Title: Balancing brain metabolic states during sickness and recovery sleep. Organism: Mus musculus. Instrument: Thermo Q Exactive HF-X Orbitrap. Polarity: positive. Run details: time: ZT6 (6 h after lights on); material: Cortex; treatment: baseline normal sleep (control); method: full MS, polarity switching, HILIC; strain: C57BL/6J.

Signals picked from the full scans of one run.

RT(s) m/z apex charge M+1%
765 176.991 8.3e5 - -
765 133.097 3.5e5 - -
767 132.102 2.3e6 - -
768 98.984 1.7e6 - -
769 72.081 5.6e5 - -
770 122.081 3.1e6 - -
770 128.107 2.3e6 - -
771 152.128 1.9e6 - -
771 352.948 4.8e5 - -
771 123.594 4.3e5 - -
774 246.181 4.8e6 1 11
774 144.102 1.8e6 1 6
774 84.081 2.5e5 - -
775 212.120 3.2e5 - -
776 98.984 1.8e6 - -
776 176.991 9.0e5 - -
776 352.990 3.0e5 - -
777 135.102 3.5e6 - -
777 128.107 2.3e6 - -
779 193.134 3.6e5 - -
779 212.121 3.2e5 - -
781 137.071 1.9e6 1 9
783 132.102 2.8e6 - -
783 255.097 3.0e5 - -
783 95.997 2.9e5 - -
784 104.071 5.7e6 - -
784 122.081 3.1e6 - -
784 199.987 2.6e6 - -
784 128.107 2.5e6 - -
784 212.090 4.4e5 - -
784 150.055 4.0e5 - -
784 176.980 3.1e5 - -
785 154.086 8.0e5 1 14
785 193.993 4.2e5 - -
786 98.984 1.8e6 - -
786 176.968 1.4e6 - -
786 352.924 7.1e5 - -
786 336.915 4.3e5 - -
787 122.081 3.0e6 - -
787 176.952 8.4e5 - -
